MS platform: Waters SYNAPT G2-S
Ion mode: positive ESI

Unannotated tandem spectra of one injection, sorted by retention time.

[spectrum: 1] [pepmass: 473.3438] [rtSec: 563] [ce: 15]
(255.2334 1)
(344.8031 1)
(375.2713 1)
(473.3441 100)
$$$$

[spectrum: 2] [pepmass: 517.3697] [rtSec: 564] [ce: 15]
(180.8937 7)
(200.8665 8)
(202.8609 7)
(241.0283 7)
(255.2309 23)
(255.2364 14)
(283.0512 8)
(299.0717 5)
(303.1923 8)
(313.9977 9)
(336.1035 5)
(343.2411 7)
(381.0040 9)
(415.0365 6)
(448.2970 6)
(478.2336 5)
(487.2832 21)
(517.3675 100)
$$$$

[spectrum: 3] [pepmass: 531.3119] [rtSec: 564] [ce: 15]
(106.9478 18)
(142.9391 19)
(199.0591 25)
(200.8599 20)
(209.1221 18)
(234.9817 16)
(255.2334 100)
(258.8227 20)
(296.9505 16)
(416.1921 17)
(416.4750 16)
(438.8498 24)
(456.0783 31)
(484.5229 28)
(487.2796 18)
(525.2729 18)
(526.9565 18)
(531.3140 56)
$$$$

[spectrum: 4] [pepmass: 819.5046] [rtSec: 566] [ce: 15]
(114.9400 1)
(401.2260 1)
(408.2168 1)
(454.4879 1)
(458.9039 1)
(591.2947 1)
(819.5042 100)
$$$$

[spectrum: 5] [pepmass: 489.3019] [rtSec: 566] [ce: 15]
(118.9722 1)
(144.9270 2)
(161.0192 3)
(216.8416 2)
(255.2267 1)
(309.2567 1)
(313.0959 1)
(353.1345 2)
(366.1579 1)
(369.7704 1)
(418.0053 3)
(439.4370 1)
(443.9445 1)
(446.2679 2)
(451.3901 1)
(463.6733 1)
(486.1328 1)
(489.3010 100)
$$$$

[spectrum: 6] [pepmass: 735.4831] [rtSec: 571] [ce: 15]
(184.8892 1)
(215.8927 1)
(250.7648 1)
(261.2850 1)
(358.7575 1)
(377.3330 1)
(424.0190 1)
(425.5178 1)
(473.2964 1)
(474.3011 1)
(537.0934 1)
(552.3077 1)
(622.5316 1)
(626.0095 1)
(638.3048 1)
(653.7596 1)
(698.4622 1)
(735.4838 100)
$$$$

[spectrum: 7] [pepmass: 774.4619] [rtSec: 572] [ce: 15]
(230.8212 2)
(437.2479 1)
(460.3156 2)
(538.7541 2)
(553.5007 2)
(556.2191 1)
(578.3011 2)
(581.5197 2)
(591.5103 2)
(593.2148 2)
(609.0505 2)
(652.5774 1)
(736.3644 2)
(738.9323 2)
(752.7770 2)
(754.1381 2)
(759.9471 2)
(774.4634 100)
$$$$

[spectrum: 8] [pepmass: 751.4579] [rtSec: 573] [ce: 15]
(147.0031 40)
(283.2587 79)
(284.2691 48)
(411.0304 100)
(449.2431 55)
(480.7524 40)
(482.7862 48)
(540.7209 48)
(545.9987 44)
(594.8534 41)
(616.9386 93)
(657.3274 42)
(661.1529 80)
(667.6795 42)
(687.7128 79)
(708.9272 51)
(716.9170 53)
(716.9376 59)
$$$$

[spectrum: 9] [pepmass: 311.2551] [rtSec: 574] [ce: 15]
(105.8594 9)
(106.0892 6)
(112.8850 6)
(130.0521 6)
(145.9020 6)
(151.0207 8)
(155.0576 10)
(177.9576 7)
(182.1815 7)
(214.8581 6)
(224.8555 6)
(226.1680 9)
(252.2794 7)
(257.8062 7)
(277.0340 6)
(289.3402 12)
(306.7167 6)
(311.2536 100)
$$$$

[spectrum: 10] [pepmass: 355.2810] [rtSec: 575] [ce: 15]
(134.0978 2)
(136.0760 2)
(152.1195 3)
(199.0956 1)
(202.7942 3)
(215.0632 2)
(226.8963 1)
(258.9243 2)
(265.1497 3)
(284.1371 1)
(286.0318 4)
(313.2142 1)
(314.9463 3)
(318.8478 2)
(328.3198 2)
(334.0385 2)
(353.1672 2)
(355.2807 100)
$$$$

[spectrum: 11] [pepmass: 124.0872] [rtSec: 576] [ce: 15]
(104.9518 40)
(124.0881 100)
$$$$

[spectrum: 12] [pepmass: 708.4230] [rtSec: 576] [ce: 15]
(154.0839 4)
(180.0407 5)
(286.0988 4)
(342.7970 4)
(349.2074 5)
(356.9427 5)
(383.1371 4)
(384.8915 4)
(407.9473 3)
(553.5009 6)
(556.6729 3)
(564.3895 3)
(598.7426 5)
(605.9008 6)
(677.3950 4)
(690.4296 9)
(708.4178 100)
(708.4312 64)
$$$$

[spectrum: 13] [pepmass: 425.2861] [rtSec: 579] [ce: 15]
(142.1516 10)
(160.0410 6)
(184.8933 7)
(215.0888 9)
(224.0338 7)
(266.8697 7)
(286.0556 13)
(291.2321 6)
(295.0864 9)
(315.1225 6)
(315.2371 6)
(324.3243 7)
(343.1293 17)
(355.8255 7)
(361.1593 12)
(393.7332 6)
(412.7376 8)
(425.2849 100)
$$$$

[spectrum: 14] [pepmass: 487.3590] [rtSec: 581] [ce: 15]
(209.1240 7)
(255.2335 10)
(292.2323 6)
(298.9279 7)
(311.1656 9)
(331.9752 6)
(350.9862 6)
(359.1393 6)
(365.1073 6)
(372.8701 6)
(385.3421 6)
(395.1336 11)
(411.8471 10)
(418.6818 8)
(443.2385 7)
(445.2701 6)
(474.3679 13)
(487.3607 100)
$$$$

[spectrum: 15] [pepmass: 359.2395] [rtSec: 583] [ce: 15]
(106.1160 5)
(123.1150 4)
(165.0176 3)
(171.1561 4)
(173.0696 4)
(180.1064 7)
(224.2096 3)
(269.0885 3)
(274.1791 5)
(287.1289 4)
(291.7393 4)
(296.2879 4)
(305.1557 3)
(313.1963 3)
(323.1994 6)
(345.3293 5)
(355.9119 3)
(359.2419 100)
$$$$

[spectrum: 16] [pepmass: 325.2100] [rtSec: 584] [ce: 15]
(109.0752 39)
(117.9611 46)
(131.0743 66)
(134.0150 39)
(153.0699 37)
(176.1061 34)
(186.2241 37)
(191.0586 37)
(200.8602 39)
(217.0196 68)
(226.2149 54)
(245.8811 49)
(249.0919 44)
(250.1006 34)
(256.1140 39)
(268.9786 100)
(281.1708 54)
(325.2106 48)
$$$$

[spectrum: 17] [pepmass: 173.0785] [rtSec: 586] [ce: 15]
(100.9574 62)
(101.9517 80)
(115.0196 58)
(117.0565 71)
(117.0604 56)
(124.1014 62)
(125.0611 100)
(129.8549 78)
(130.8314 87)
(131.8792 56)
(132.0814 58)
(133.0742 58)
(135.0174 59)
(144.0821 91)
(164.8118 51)
(165.9475 62)
(167.8480 87)
(168.8083 100)
$$$$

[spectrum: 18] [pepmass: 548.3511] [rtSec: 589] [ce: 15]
(120.0065 51)
(125.0699 91)
(205.0482 77)
(222.9075 51)
(255.0240 80)
(287.0583 51)
(296.3264 97)
(313.1189 100)
(325.1396 69)
(326.3072 51)
(343.1355 51)
(381.3194 74)
(436.1926 60)
(479.2468 63)
(487.4054 69)
(488.2888 66)
(498.3516 54)
(523.2954 77)
$$$$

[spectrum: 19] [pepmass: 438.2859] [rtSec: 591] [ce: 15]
(100.9865 18)
(133.9793 15)
(149.1912 20)
(161.9461 17)
(166.0857 16)
(263.8331 34)
(280.2203 16)
(282.2794 26)
(301.8331 24)
(307.0626 26)
(323.2990 26)
(325.1950 20)
(325.2706 17)
(328.1470 17)
(340.0179 17)
(380.7721 22)
(392.1088 17)
(438.2885 100)
$$$$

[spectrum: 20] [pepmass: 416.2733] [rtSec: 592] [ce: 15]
(119.0889 56)
(161.0943 35)
(240.8539 39)
(241.1965 41)
(265.0816 65)
(275.0015 41)
(275.9463 53)
(283.2631 41)
(289.0865 37)
(290.1439 41)
(290.8511 45)
(291.8624 100)
(297.2724 51)
(356.9228 37)
(357.9330 39)
(377.1608 45)
(398.3425 55)
(416.2711 63)
$$$$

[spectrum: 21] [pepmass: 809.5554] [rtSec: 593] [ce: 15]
(246.0028 19)
(284.2681 18)
(299.0443 18)
(325.0529 21)
(361.7559 22)
(472.8143 23)
(479.3425 18)
(500.6766 29)
(566.7577 21)
(606.7110 29)
(660.5273 37)
(676.0159 23)
(698.4412 20)
(715.8047 39)
(722.4405 56)
(768.6223 33)
(790.7789 44)
(809.5580 100)
$$$$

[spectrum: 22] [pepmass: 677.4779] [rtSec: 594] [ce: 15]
(677.4780 100)
$$$$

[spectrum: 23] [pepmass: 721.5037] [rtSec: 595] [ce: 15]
(140.0714 5)
(250.9777 4)
(258.9035 6)
(283.0526 5)
(331.4043 5)
(338.3871 5)
(402.4438 6)
(464.8497 4)
(518.1904 6)
(536.1243 4)
(537.7694 5)
(538.4383 6)
(551.7297 8)
(579.5502 4)
(579.7451 5)
(633.0616 5)
(673.9343 5)
(721.5025 100)
$$$$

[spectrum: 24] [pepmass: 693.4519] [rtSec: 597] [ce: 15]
(145.0234 17)
(216.8393 17)
(216.9250 22)
(268.8495 26)
(269.2482 39)
(270.9708 22)
(287.1953 28)
(309.0831 17)
(311.1213 25)
(352.1246 16)
(353.8080 21)
(362.7502 15)
(378.7385 17)
(434.8801 16)
(443.3479 16)
(472.3582 16)
(606.9985 15)
(693.4583 100)
$$$$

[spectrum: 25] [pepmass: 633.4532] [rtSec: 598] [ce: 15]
(158.9646 20)
(168.8956 23)
(220.8418 25)
(314.2120 32)
(332.8737 19)
(393.0162 17)
(455.3367 17)
(503.9193 19)
(508.1719 21)
(508.9606 20)
(513.3778 18)
(521.3840 17)
(576.3886 24)
(593.7295 18)
(605.3853 27)
(612.9658 16)
(614.2876 27)
(633.4568 100)
$$$$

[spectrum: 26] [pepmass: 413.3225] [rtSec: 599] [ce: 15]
(289.6939 1)
(311.2973 1)
(320.1952 1)
(332.9296 1)
(413.3224 100)
$$$$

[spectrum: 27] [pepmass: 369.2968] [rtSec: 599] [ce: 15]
(125.9344 1)
(130.0335 1)
(131.0815 1)
(142.8370 1)
(142.8533 1)
(186.0918 1)
(192.1355 1)
(259.2434 1)
(260.8683 1)
(286.8356 1)
(299.3159 1)
(326.2270 1)
(347.0905 1)
(351.2148 1)
(357.0776 1)
(359.2885 1)
(364.2769 1)
(369.2960 100)
$$$$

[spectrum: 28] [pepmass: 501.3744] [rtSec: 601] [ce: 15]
(105.0685 5)
(184.8922 6)
(211.0901 6)
(219.0358 7)
(225.0712 7)
(239.0280 5)
(245.0702 8)
(252.8714 7)
(252.8800 6)
(264.9280 12)
(301.0236 5)
(305.7222 9)
(317.8665 6)
(352.2556 5)
(382.2610 9)
(388.6780 7)
(483.1695 5)
(501.3738 100)
$$$$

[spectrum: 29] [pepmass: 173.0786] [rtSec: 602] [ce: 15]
(100.0895 57)
(115.0534 67)
(119.8705 30)
(128.8700 38)
(140.1701 35)
(145.0214 44)
(146.1001 38)
(150.0762 30)
(150.1739 46)
(156.0789 30)
(156.8856 40)
(156.9240 79)
(158.0932 100)
(158.8927 36)
(160.0995 90)
(160.1326 48)
(161.9165 41)
(166.1703 56)
$$$$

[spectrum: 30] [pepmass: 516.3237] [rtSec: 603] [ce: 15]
(184.8858 10)
(186.8882 9)
(268.8368 9)
(303.6966 9)
(311.1230 8)
(318.6854 8)
(320.7714 7)
(346.9672 7)
(347.0169 8)
(373.4270 8)
(384.0947 6)
(404.9556 7)
(442.3784 6)
(456.0831 6)
(474.3840 10)
(482.3218 10)
(491.4936 5)
(516.3245 100)
$$$$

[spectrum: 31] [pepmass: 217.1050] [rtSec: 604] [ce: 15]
(108.0707 46)
(123.0800 85)
(131.0623 73)
(134.0966 49)
(135.9246 46)
(144.0797 49)
(159.0954 49)
(161.1301 71)
(162.1071 88)
(173.1070 56)
(175.1222 66)
(177.0467 46)
(179.1288 59)
(190.1264 61)
(202.1014 100)
(202.1308 39)
(202.1603 46)
(205.0903 54)
$$$$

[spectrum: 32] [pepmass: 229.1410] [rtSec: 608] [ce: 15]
(103.9392 46)
(108.0590 39)
(129.0067 39)
(144.0788 38)
(144.0832 39)
(149.1032 69)
(159.0941 100)
(160.0745 54)
(160.0794 44)
(165.7929 57)
(167.0250 45)
(170.0314 73)
(174.1288 51)
(187.0997 55)
(188.1159 47)
(190.0983 43)
(190.1215 45)
(197.1053 84)
$$$$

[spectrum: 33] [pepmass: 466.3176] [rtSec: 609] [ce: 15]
(148.0213 26)
(158.9655 31)
(189.9897 29)
(305.2907 40)
(326.8823 23)
(339.1454 22)
(380.3642 47)
(401.1384 38)
(401.1511 29)
(408.2070 23)
(413.1468 48)
(430.6504 22)
(441.2436 60)
(452.3719 31)
(461.1539 29)
(461.1774 31)
(463.7297 29)
(466.3205 100)
$$$$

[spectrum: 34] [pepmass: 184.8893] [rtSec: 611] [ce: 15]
(103.9503 21)
(115.0573 12)
(123.0532 100)
(141.0573 32)
(144.0249 18)
(154.0678 18)
(157.0772 33)
(162.1324 18)
(166.2148 12)
(170.0956 16)
(174.0841 18)
$$$$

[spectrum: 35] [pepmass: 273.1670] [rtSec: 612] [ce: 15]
(111.0802 67)
(115.0970 35)
(121.0888 68)
(122.0695 34)
(135.0044 85)
(135.0746 30)
(147.0651 40)
(161.0722 49)
(163.0936 32)
(170.0759 42)
(177.1008 55)
(185.0943 38)
(217.1709 33)
(230.1422 38)
(230.1588 48)
(256.1001 43)
(257.1960 48)
(273.1634 100)
$$$$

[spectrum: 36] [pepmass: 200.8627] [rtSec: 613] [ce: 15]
(117.0722 59)
(122.9647 100)
(130.0672 47)
(134.0719 53)
(143.0718 79)
(143.0874 79)
(149.1091 88)
(157.0910 68)
(175.0302 82)
(178.9086 65)
(188.0800 68)
$$$$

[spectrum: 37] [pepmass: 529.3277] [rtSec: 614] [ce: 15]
(104.0796 19)
(122.9260 67)
(158.9618 20)
(161.0457 18)
(184.8942 31)
(228.9371 17)
(318.3541 23)
(331.7701 19)
(372.8983 26)
(373.4027 19)
(391.1903 20)
(392.9011 21)
(449.8232 22)
(483.3419 18)
(484.2848 24)
(493.7953 18)
(524.7325 19)
(529.3253 100)
$$$$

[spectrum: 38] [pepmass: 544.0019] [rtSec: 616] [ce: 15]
(130.9895 68)
(139.9144 49)
(147.0002 72)
(147.0802 77)
(149.0205 47)
(158.9646 40)
(175.0850 40)
(216.9294 40)
(233.1693 58)
(255.9393 46)
(258.9116 37)
(346.7849 46)
(406.8373 61)
(411.1120 40)
(424.2852 51)
(503.3482 96)
(504.4037 58)
(510.3357 100)
$$$$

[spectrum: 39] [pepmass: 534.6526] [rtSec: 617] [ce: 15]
(198.1532 53)
(207.0308 37)
(216.8362 43)
(248.8675 28)
(250.1547 54)
(268.0397 47)
(268.9003 43)
(275.0231 29)
(281.0547 100)
(291.2371 24)
(299.0602 37)
(323.7068 27)
(362.8321 35)
(427.2037 28)
(450.2202 49)
(467.2046 33)
(507.2512 29)
(532.7198 28)
$$$$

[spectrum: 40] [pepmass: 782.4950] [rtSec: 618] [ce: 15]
(232.8957 70)
(234.8939 46)
(262.0486 39)
(270.0086 43)
(281.0130 48)
(360.8225 33)
(409.9319 48)
(477.9706 57)
(512.8071 46)
(514.6637 83)
(515.8026 43)
(630.2728 39)
(651.2983 75)
(716.4715 49)
(717.4079 48)
(734.7634 57)
(762.4469 100)
(782.4900 43)
$$$$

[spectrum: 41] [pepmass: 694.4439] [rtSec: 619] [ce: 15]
(208.2467 1)
(289.8271 1)
(298.0209 1)
(299.2984 1)
(311.3039 1)
(401.1498 1)
(446.8926 1)
(447.4578 1)
(487.3406 1)
(521.0374 1)
(530.5975 1)
(592.5995 1)
(602.9644 1)
(611.5446 1)
(631.7430 1)
(650.7434 1)
(652.3375 1)
(694.4437 100)
$$$$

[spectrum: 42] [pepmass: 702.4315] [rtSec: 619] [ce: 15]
(128.9509 3)
(213.0115 4)
(216.2615 5)
(226.9518 3)
(289.2865 4)
(324.1906 3)
(360.8267 5)
(412.5003 4)
(542.1068 3)
(543.2549 4)
(577.4126 3)
(595.2665 3)
(636.0280 4)
(649.8837 3)
(672.4214 4)
(672.4372 7)
(673.4385 3)
(702.4320 100)
$$$$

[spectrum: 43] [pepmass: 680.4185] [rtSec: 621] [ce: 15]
(174.9374 6)
(227.1221 9)
(285.0946 6)
(288.1667 5)
(305.7501 6)
(352.8154 9)
(509.2225 10)
(538.9337 6)
(545.2380 6)
(552.6423 8)
(580.0947 6)
(638.3583 7)
(650.4186 75)
(650.9152 24)
(651.4400 7)
(664.7460 7)
(680.4100 40)
(680.4211 100)
$$$$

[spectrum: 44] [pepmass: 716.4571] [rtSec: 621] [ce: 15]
(106.9513 71)
(112.8967 69)
(158.9649 56)
(242.9281 100)
(399.1326 56)
(478.2828 47)
(533.1392 50)
(547.3282 49)
(583.9337 57)
(607.9446 76)
(625.1471 47)
(628.9089 40)
(640.3481 58)
(650.9094 44)
(656.4637 65)
(675.4464 47)
(681.4075 57)
(706.5671 43)
$$$$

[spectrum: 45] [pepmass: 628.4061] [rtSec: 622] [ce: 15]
(162.8597 1)
(167.7970 1)
(200.8618 1)
(217.9209 1)
(246.9534 1)
(292.0381 1)
(341.7282 1)
(380.9802 1)
(414.0695 1)
(425.0070 1)
(439.3547 1)
(485.3811 1)
(512.5767 1)
(574.6685 1)
(598.2998 1)
(604.2583 1)
(609.3028 1)
(628.4057 100)
$$$$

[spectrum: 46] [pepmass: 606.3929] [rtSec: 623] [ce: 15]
(336.1795 1)
(400.9857 1)
(446.2355 1)
(472.9381 1)
(546.2352 1)
(606.3936 100)
$$$$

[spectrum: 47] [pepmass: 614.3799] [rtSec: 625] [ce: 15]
(184.8863 41)
(200.8634 48)
(216.9239 67)
(219.0232 59)
(222.0857 70)
(265.3124 46)
(267.8673 46)
(284.2696 48)
(284.8226 50)
(285.8229 93)
(305.1629 44)
(311.8260 52)
(326.7633 100)
(343.0359 69)
(349.2678 70)
(570.8517 96)
(584.3834 61)
(614.3859 83)
$$$$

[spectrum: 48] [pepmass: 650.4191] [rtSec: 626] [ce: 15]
(106.9517 100)
(113.1081 29)
(174.9408 44)
(175.0072 35)
(191.9298 34)
(214.0580 56)
(226.9480 33)
(226.9528 66)
(264.9577 31)
(302.8479 30)
(310.8351 55)
(312.8289 29)
(320.8604 37)
(378.8208 44)
(438.7819 40)
(522.7050 39)
(525.5363 35)
(650.4168 72)
$$$$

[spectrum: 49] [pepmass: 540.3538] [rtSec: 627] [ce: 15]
(127.0846 3)
(177.9893 2)
(200.8640 7)
(338.0102 2)
(345.9998 3)
(387.0611 3)
(390.1566 2)
(435.6910 3)
(448.0001 2)
(476.8673 2)
(479.3773 2)
(494.0287 4)
(495.2470 3)
(512.9584 2)
(522.8893 2)
(525.1263 3)
(527.6634 2)
(540.3543 100)
$$$$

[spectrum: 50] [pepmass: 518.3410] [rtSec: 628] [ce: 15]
(131.0575 1)
(135.0049 1)
(139.0704 1)
(142.1465 1)
(161.0162 1)
(183.0891 1)
(198.8721 2)
(200.8619 1)
(350.0079 1)
(353.7505 2)
(369.1718 1)
(427.4253 1)
(439.2133 1)
(442.3521 1)
(450.3575 1)
(488.8253 2)
(516.2195 1)
(518.3403 100)
$$$$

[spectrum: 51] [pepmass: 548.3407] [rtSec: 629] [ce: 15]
(115.0956 100)
(144.9287 53)
(186.9170 61)
(193.0745 58)
(268.2977 74)
(284.8447 58)
(298.3480 100)
(330.2573 79)
(338.8415 68)
(344.8261 92)
(360.7907 53)
(381.1585 89)
(415.2687 79)
(453.0500 89)
(473.9986 76)
(511.0585 58)
(526.0471 53)
(542.8187 95)
$$$$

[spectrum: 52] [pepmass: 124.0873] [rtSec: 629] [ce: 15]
(108.0829 100)
(124.0869 91)
$$$$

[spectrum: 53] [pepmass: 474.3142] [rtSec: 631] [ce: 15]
(118.8577 9)
(124.1538 7)
(129.0901 6)
(135.0048 5)
(204.1710 6)
(215.0622 6)
(224.0330 13)
(294.6808 5)
(298.1615 5)
(327.0666 6)
(385.1936 7)
(410.1030 5)
(410.7375 6)
(422.3934 6)
(425.0274 6)
(466.7086 7)
(471.2332 5)
(474.3162 100)
$$$$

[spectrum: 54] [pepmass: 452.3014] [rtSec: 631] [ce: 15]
(145.1007 6)
(149.1214 6)
(222.2467 7)
(239.0292 5)
(246.9085 7)
(264.7335 11)
(290.1920 9)
(291.9185 6)
(313.7972 14)
(320.2010 5)
(344.1153 8)
(352.7006 6)
(361.8877 10)
(385.1219 7)
(396.0101 10)
(413.2662 12)
(417.8359 13)
(452.3024 100)
$$$$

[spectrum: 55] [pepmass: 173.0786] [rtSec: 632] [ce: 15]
(118.0657 40)
(131.0725 43)
(133.0570 54)
(135.0943 46)
(143.0728 51)
(144.0814 100)
(145.0787 57)
(158.0938 83)
(170.0890 54)
$$$$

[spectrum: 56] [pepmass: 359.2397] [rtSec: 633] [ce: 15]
(158.9701 4)
(159.0527 9)
(200.9763 8)
(219.1076 6)
(225.1249 4)
(227.1560 6)
(233.9403 4)
(249.1287 3)
(250.0644 7)
(262.2280 7)
(302.1428 4)
(312.2022 4)
(313.1809 4)
(315.1371 7)
(326.9599 6)
(327.0648 5)
(359.2410 100)
$$$$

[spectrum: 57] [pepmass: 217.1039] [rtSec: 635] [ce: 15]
(113.8932 25)
(120.0789 25)
(133.9697 28)
(149.0828 23)
(160.8149 45)
(163.0311 22)
(172.0750 22)
(173.0465 22)
(174.1249 42)
(177.1985 41)
(180.8668 22)
(185.0958 24)
(191.8571 28)
(193.1858 34)
(194.0535 32)
(207.1346 31)
(212.9523 40)
(217.1055 100)
$$$$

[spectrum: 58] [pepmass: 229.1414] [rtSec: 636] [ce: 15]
(143.0616 25)
(145.0790 44)
(148.0914 21)
(148.1072 25)
(150.0815 23)
(150.1056 32)
(161.1016 56)
(170.0808 23)
(171.0887 26)
(173.1100 30)
(174.0637 44)
(184.1084 55)
(185.1122 58)
(188.1198 100)
(189.1362 57)
(195.0934 22)
(211.1085 22)
(229.1403 21)
$$$$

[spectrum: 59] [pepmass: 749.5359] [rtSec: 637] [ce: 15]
(164.0090 25)
(184.8892 25)
(210.9758 17)
(216.9231 36)
(242.9241 17)
(323.2561 18)
(342.8562 15)
(362.9294 14)
(411.1184 26)
(429.3924 19)
(446.1206 17)
(485.3537 17)
(528.9338 16)
(583.3674 24)
(657.9818 28)
(714.9336 19)
(722.7327 18)
(749.5361 100)
$$$$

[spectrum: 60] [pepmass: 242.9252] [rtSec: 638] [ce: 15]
(130.0635 100)
(145.0770 44)
(149.0845 88)
(151.1248 27)
(158.0712 25)
(160.1134 47)
(161.0943 78)
(162.1131 37)
(166.9205 42)
(172.1133 49)
(174.1263 36)
(185.0794 44)
(186.1026 25)
(186.1305 25)
(201.1145 32)
(202.1112 32)
$$$$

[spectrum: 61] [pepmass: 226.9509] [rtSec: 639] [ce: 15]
(101.9655 38)
(110.9659 51)
(113.8942 43)
(131.9053 43)
(133.0893 44)
(135.0595 60)
(136.1010 50)
(137.9378 54)
(156.0705 49)
(161.9772 89)
(165.2053 73)
(166.1157 38)
(170.9977 100)
(172.0899 51)
(178.0327 38)
(196.0359 43)
(215.8054 62)
(222.0464 51)
$$$$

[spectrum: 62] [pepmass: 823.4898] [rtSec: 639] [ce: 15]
(326.7495 40)
(347.7827 29)
(362.6768 38)
(367.1229 27)
(390.9133 29)
(422.9995 44)
(455.1313 31)
(511.2091 40)
(567.0978 28)
(580.2872 73)
(594.7545 33)
(619.8102 51)
(728.7147 35)
(739.4568 31)
(756.5512 28)
(809.1332 31)
(813.5950 35)
(823.4937 100)
$$$$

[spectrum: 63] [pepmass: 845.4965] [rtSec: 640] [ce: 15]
(236.8919 13)
(242.9260 42)
(271.9524 14)
(399.3264 12)
(463.2567 15)
(493.9858 42)
(506.8178 15)
(554.4800 17)
(590.6068 15)
(666.6301 16)
(735.4670 28)
(761.4343 17)
(771.4904 18)
(786.2126 55)
(813.4966 16)
(816.0084 13)
(843.9025 13)
(845.4951 100)
$$$$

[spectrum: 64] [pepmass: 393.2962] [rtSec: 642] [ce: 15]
(117.9423 6)
(127.8447 6)
(151.9311 9)
(155.1355 7)
(171.1468 6)
(187.8311 6)
(239.1008 8)
(250.2532 7)
(270.8459 6)
(281.1682 14)
(290.9804 9)
(305.9486 11)
(344.3472 6)
(369.0472 6)
(375.2178 9)
(386.4073 6)
(393.2935 91)
(393.3008 100)
$$$$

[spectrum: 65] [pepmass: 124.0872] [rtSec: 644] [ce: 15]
(124.0875 100)
$$$$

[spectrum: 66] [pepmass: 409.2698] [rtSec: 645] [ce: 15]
(132.1028 66)
(138.0038 41)
(155.0705 74)
(185.8880 69)
(200.8666 82)
(215.9095 51)
(233.0019 38)
(257.0581 59)
(269.1423 67)
(274.7932 36)
(287.1250 46)
(341.0569 59)
(343.1276 46)
(344.8091 100)
(381.1833 49)
$$$$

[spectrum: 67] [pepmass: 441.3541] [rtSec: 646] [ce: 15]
(239.0393 26)
(288.1346 18)
(322.8815 29)
(327.2268 19)
(328.1946 20)
(337.3202 52)
(441.3489 100)
$$$$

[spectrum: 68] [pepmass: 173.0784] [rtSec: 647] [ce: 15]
(106.0664 92)
(108.0567 71)
(109.9506 39)
(111.1238 100)
(114.0909 41)
(118.0633 73)
(121.0629 75)
(123.0467 37)
(136.0175 76)
(141.0686 51)
(145.0914 45)
(149.9829 37)
(150.8241 41)
(157.0880 71)
(159.1033 55)
(160.0870 49)
(161.8126 37)
(163.2092 37)
$$$$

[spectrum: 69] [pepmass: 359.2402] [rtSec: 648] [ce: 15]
(119.0829 4)
(136.0447 4)
(167.9952 4)
(184.9051 6)
(186.2260 7)
(208.1076 4)
(210.0548 4)
(231.1219 5)
(238.2880 4)
(251.8529 12)
(270.3241 4)
(270.8889 6)
(299.1472 6)
(313.2026 4)
(315.1370 4)
(337.7502 7)
(344.0758 4)
(359.2393 100)
$$$$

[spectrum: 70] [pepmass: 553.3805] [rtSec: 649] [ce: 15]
(148.0376 2)
(158.9645 3)
(227.1974 3)
(268.8423 3)
(274.9616 2)
(280.9631 2)
(281.8706 2)
(282.9490 2)
(333.0173 2)
(344.0467 2)
(413.2843 2)
(427.7950 4)
(447.9547 2)
(487.3194 2)
(506.5414 2)
(518.2003 2)
(545.2411 3)
(553.3823 100)
$$$$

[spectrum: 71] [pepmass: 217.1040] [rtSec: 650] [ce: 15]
(105.0568 44)
(106.1343 44)
(109.0754 50)
(118.0332 50)
(119.0627 69)
(126.9763 54)
(134.0948 42)
(146.0975 61)
(159.1179 44)
(160.0878 44)
(160.1129 50)
(161.0988 42)
(172.0957 44)
(175.1286 58)
(199.9761 52)
(202.0205 62)
(214.8293 63)
(217.1022 100)
$$$$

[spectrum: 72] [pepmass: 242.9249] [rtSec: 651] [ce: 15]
(101.0388 49)
(116.0366 49)
(126.1441 85)
(129.0699 43)
(130.0634 47)
(158.0716 81)
(163.1012 62)
(166.0981 79)
(186.1096 55)
(187.1241 43)
(192.0321 51)
(199.1103 57)
(202.1324 47)
(202.1603 72)
(202.8601 79)
(203.0501 100)
(203.1268 64)
(223.0966 49)
$$$$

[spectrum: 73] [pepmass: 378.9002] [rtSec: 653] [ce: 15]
(106.9531 100)
(171.0639 38)
(171.1395 37)
(172.0780 22)
(184.8881 28)
(200.8604 37)
(218.9642 29)
(229.1453 35)
(237.0364 91)
(265.0617 29)
(311.1844 28)
$$$$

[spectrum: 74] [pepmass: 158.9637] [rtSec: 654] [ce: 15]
(112.0237 40)
(115.0534 35)
(116.8595 56)
(119.0615 33)
(123.0885 100)
(146.0856 74)
(156.0844 47)
$$$$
